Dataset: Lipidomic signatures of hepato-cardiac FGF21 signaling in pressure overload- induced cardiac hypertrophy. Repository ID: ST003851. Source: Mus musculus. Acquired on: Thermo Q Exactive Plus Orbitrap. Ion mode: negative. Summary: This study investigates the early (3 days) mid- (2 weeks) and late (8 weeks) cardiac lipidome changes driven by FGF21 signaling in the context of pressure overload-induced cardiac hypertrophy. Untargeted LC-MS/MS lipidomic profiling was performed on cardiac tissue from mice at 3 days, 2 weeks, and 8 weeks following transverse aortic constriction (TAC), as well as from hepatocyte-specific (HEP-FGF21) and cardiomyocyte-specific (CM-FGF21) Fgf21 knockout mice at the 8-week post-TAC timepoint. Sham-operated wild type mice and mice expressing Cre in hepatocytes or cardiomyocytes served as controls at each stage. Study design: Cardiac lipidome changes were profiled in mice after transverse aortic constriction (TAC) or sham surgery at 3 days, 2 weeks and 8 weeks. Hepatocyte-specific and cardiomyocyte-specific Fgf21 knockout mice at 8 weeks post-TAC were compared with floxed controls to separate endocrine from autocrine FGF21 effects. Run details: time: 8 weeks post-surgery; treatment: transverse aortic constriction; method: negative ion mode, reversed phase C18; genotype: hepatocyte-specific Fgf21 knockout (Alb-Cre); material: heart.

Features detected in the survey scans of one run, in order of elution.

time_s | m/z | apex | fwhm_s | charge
537 | 245.895 | 6.1e4 | 4 | -
537 | 228.905 | 5.9e4 | 9 | -
538 | 736.530 | 2.8e5 | 10 | 1
539 | 221.129 | 1.2e5 | 81 | -
539 | 178.857 | 2.2e5 | 5 | -
539 | 231.005 | 5.9e4 | 58 | -
540 | 210.847 | 1.1e5 | 6 | -
540 | 230.988 | 8.2e4 | 19 | -
540 | 313.012 | 5.8e4 | 27 | -
541 | 176.858 | 1.6e5 | 8 | -
541 | 349.014 | 1.1e5 | 9 | -
541 | 186.998 | 1.0e5 | 61 | -
541 | 353.025 | 8.4e4 | 60 | -
541 | 371.015 | 7.8e4 | 48 | -
541 | 257.005 | 7.4e4 | 40 | -
541 | 712.530 | 7.3e4 | 9 | -
541 | 211.846 | 7.3e4 | 13 | -
541 | 268.986 | 7.1e4 | 11 | -
541 | 209.003 | 7.0e4 | 32 | -
541 | 315.008 | 6.7e4 | 131 | -
541 | 176.997 | 6.3e4 | 30 | -
541 | 605.026 | 6.2e4 | 22 | -
541 | 559.041 | 6.1e4 | 41 | -
541 | 619.022 | 5.9e4 | 14 | -
541 | 525.019 | 5.9e4 | 20 | -
542 | 212.849 | 3.2e5 | 14 | -
542 | 762.546 | 2.7e5 | 10 | 1
542 | 914.471 | 2.5e5 | 13 | -
542 | 179.859 | 2.3e5 | 13 | -
542 | 834.528 | 2.3e5 | 13 | 1
542 | 582.530 | 1.6e5 | 12 | -
542 | 243.077 | 1.3e5 | 51 | -
542 | 184.858 | 8.7e4 | 14 | -
542 | 212.997 | 7.4e4 | 24 | -
542 | 474.286 | 7.4e4 | 13 | -
542 | 308.998 | 7.4e4 | 45 | -
542 | 601.031 | 7.4e4 | 54 | -
542 | 537.018 | 7.3e4 | 32 | -
542 | 569.024 | 7.1e4 | 20 | -
542 | 421.012 | 7.1e4 | 22 | -
542 | 625.050 | 6.4e4 | 63 | -
542 | 332.998 | 6.3e4 | 53 | -
542 | 621.038 | 5.9e4 | 14 | -
542 | 605.044 | 5.7e4 | 37 | -
543 | 938.422 | 2.7e5 | 9 | 1
543 | 882.461 | 1.4e5 | 9 | 1
543 | 917.473 | 1.2e5 | 11 | -
543 | 381.020 | 8.0e4 | 10 | -
544 | 367.004 | 6.2e4 | 28 | -
544 | 747.617 | 5.8e4 | 11 | -
544 | 214.851 | 1.4e5 | 12 | -
544 | 181.856 | 7.8e4 | 14 | -
544 | 279.006 | 6.0e4 | 44 | -
544 | 513.019 | 5.8e4 | 20 | -
545 | 180.855 | 1.6e5 | 12 | -
545 | 413.025 | 8.1e4 | 17 | -
545 | 283.264 | 7.0e4 | 12 | -
546 | 174.860 | 3.6e5 | 12 | -
546 | 473.283 | 2.2e5 | 14 | -
546 | 729.616 | 2.1e5 | 15 | 1
546 | 182.861 | 2.1e5 | 12 | -
546 | 208.848 | 1.0e5 | 8 | -
546 | 864.471 | 1.0e5 | 6 | -
546 | 463.023 | 7.1e4 | 25 | -
546 | 916.472 | 3.4e5 | 14 | -
546 | 746.616 | 2.4e5 | 14 | -
546 | 209.849 | 2.1e5 | 12 | -
546 | 158.892 | 2.1e5 | 3 | -
546 | 176.858 | 1.9e5 | 9 | -
546 | 182.856 | 1.8e5 | 12 | -
546 | 206.850 | 1.7e5 | 13 | -
546 | 179.856 | 1.7e5 | 9 | -
546 | 725.642 | 1.7e5 | 14 | -
546 | 211.849 | 1.5e5 | 11 | -
546 | 801.565 | 1.0e5 | 12 | 1
546 | 212.845 | 7.7e4 | 10 | -
546 | 515.015 | 6.9e4 | 5 | -
546 | 659.036 | 6.6e4 | 56 | -
546 | 317.007 | 6.6e4 | 15 | -
546 | 595.023 | 5.8e4 | 36 | -
547 | 203.877 | 7.0e4 | 33 | -
547 | 637.033 | 5.9e4 | 16 | -
547 | 216.848 | 5.8e4 | 6 | -
549 | 905.440 | 8.2e4 | 6 | -
549 | 209.003 | 7.7e4 | 15 | -
549 | 932.460 | 7.3e4 | 16 | -
549 | 206.878 | 6.7e4 | 31 | -
549 | 208.848 | 6.1e4 | 12 | -
550 | 892.481 | 1.3e5 | 9 | 1
550 | 301.866 | 8.0e4 | 25 | -
550 | 417.017 | 5.7e4 | 19 | -
551 | 762.567 | 2.4e5 | 16 | 1
551 | 251.140 | 7.4e4 | 61 | -
551 | 194.988 | 5.9e4 | 51 | -
553 | 584.527 | 1.0e5 | 7 | 1
554 | 844.596 | 1.2e5 | 64 | -
554 | 941.485 | 1.1e5 | 8 | 1
554 | 940.487 | 6.4e4 | 7 | -
554 | 819.575 | 5.8e4 | 7 | -
554 | 333.857 | 3.4e5 | 21 | -
554 | 158.892 | 3.2e5 | 30 | -
554 | 219.875 | 6.9e4 | 9 | -
554 | 259.901 | 6.4e4 | 22 | -
554 | 230.988 | 6.0e4 | 15 | -
555 | 248.826 | 3.2e5 | 23 | -
555 | 330.858 | 2.6e5 | 19 | -
555 | 332.856 | 1.6e5 | 24 | -
555 | 325.181 | 1.3e5 | 153 | -
555 | 820.587 | 1.3e5 | 9 | 1
555 | 359.846 | 9.4e4 | 12 | -
556 | 335.857 | 2.0e5 | 20 | -
556 | 171.884 | 1.1e5 | 11 | -
556 | 240.911 | 9.0e4 | 16 | -
556 | 247.824 | 9.0e4 | 29 | -
556 | 487.021 | 7.2e4 | 23 | -
557 | 793.580 | 1.2e5 | 9 | -
557 | 818.572 | 9.9e4 | 7 | -
557 | 245.816 | 6.4e4 | 23 | -
557 | 190.858 | 5.8e4 | 9 | -
558 | 217.878 | 2.5e5 | 10 | -
558 | 349.817 | 8.4e4 | 9 | -
558 | 274.896 | 8.3e4 | 14 | -
558 | 376.836 | 7.2e4 | 10 | -
559 | 198.903 | 3.6e5 | 10 | -
559 | 334.856 | 3.3e5 | 21 | -
559 | 227.907 | 1.5e5 | 12 | -
559 | 200.850 | 1.2e5 | 15 | -
559 | 770.572 | 5.9e4 | 13 | -
559 | 177.888 | 5.8e4 | 30 | -
559 | 298.867 | 5.7e4 | 23 | -
560 | 182.918 | 6.4e4 | 12 | -
560 | 183.916 | 1.7e5 | 13 | -
560 | 216.853 | 1.5e5 | 16 | -
560 | 342.856 | 7.7e4 | 16 | -
560 | 247.892 | 7.2e4 | 10 | -
560 | 226.909 | 7.1e4 | 10 | -
560 | 228.905 | 6.2e4 | 16 | -
560 | 241.825 | 5.9e4 | 23 | -
560 | 197.856 | 5.9e4 | 12 | -
561 | 868.608 | 1.7e5 | 10 | 1
561 | 212.910 | 1.3e5 | 18 | -
561 | 302.865 | 7.3e4 | 18 | -
562 | 283.001 | 8.5e4 | 59 | -
562 | 215.845 | 7.9e4 | 16 | -
562 | 726.546 | 6.3e4 | 9 | -
562 | 180.972 | 6.0e4 | 17 | -
562 | 243.953 | 7.3e4 | 18 | -
562 | 156.065 | 7.2e4 | 59 | -
562 | 230.931 | 7.1e4 | 23 | -
562 | 834.603 | 6.5e4 | 12 | -
564 | 712.530 | 2.2e5 | 9 | 1
564 | 178.858 | 1.4e5 | 9 | -
564 | 810.528 | 7.6e4 | 11 | 1
564 | 397.031 | 7.3e4 | 15 | -
564 | 819.596 | 2.9e5 | 23 | -
565 | 176.858 | 1.0e5 | 12 | -
566 | 176.071 | 6.2e4 | 76 | -
568 | 1486.085 | 9.4e4 | 7 | 1
568 | 914.422 | 8.5e4 | 9 | -
568 | 181.856 | 7.1e4 | 18 | -
569 | 182.856 | 2.0e5 | 15 | -
569 | 176.858 | 2.0e5 | 6 | -
569 | 591.048 | 6.2e4 | 36 | -
570 | 920.420 | 2.1e5 | 7 | 1
570 | 1142.847 | 1.6e5 | 30 | -
570 | 917.421 | 1.6e5 | 6 | -
570 | 918.421 | 1.5e5 | 9 | 1
570 | 843.536 | 1.1e5 | 16 | -
570 | 559.041 | 7.1e4 | 13 | -
570 | 569.024 | 6.0e4 | 56 | -
570 | 509.024 | 5.7e4 | 30 | -
571 | 1027.867 | 3.5e5 | 12 | 1
571 | 891.469 | 2.9e5 | 14 | 1
571 | 210.848 | 2.9e5 | 5 | -
571 | 815.630 | 2.6e5 | 13 | 1
571 | 820.600 | 1.0e5 | 16 | -
571 | 381.020 | 8.9e4 | 18 | -
571 | 527.034 | 8.8e4 | 8 | -
571 | 212.845 | 8.6e4 | 13 | -
571 | 609.038 | 7.1e4 | 40 | -
571 | 593.044 | 6.9e4 | 171 | -
571 | 633.038 | 6.7e4 | 38 | -
571 | 675.047 | 6.7e4 | 21 | -
571 | 605.026 | 6.6e4 | 10 | -
571 | 629.025 | 6.0e4 | 10 | -
572 | 725.642 | 3.3e5 | 15 | -
572 | 209.849 | 2.4e5 | 16 | -
572 | 838.597 | 1.6e5 | 15 | 1
572 | 431.016 | 8.5e4 | 13 | -
572 | 334.998 | 6.9e4 | 8 | -
573 | 208.848 | 1.3e5 | 15 | -
573 | 159.055 | 1.1e5 | 8 | -
573 | 150.888 | 1.0e5 | 20 | -
573 | 184.858 | 9.2e4 | 16 | -
573 | 211.846 | 8.7e4 | 13 | -
573 | 513.019 | 8.5e4 | 28 | -
573 | 224.995 | 7.4e4 | 81 | -
573 | 317.007 | 7.1e4 | 8 | -
573 | 533.006 | 7.1e4 | 14 | -
573 | 735.048 | 6.1e4 | 17 | -
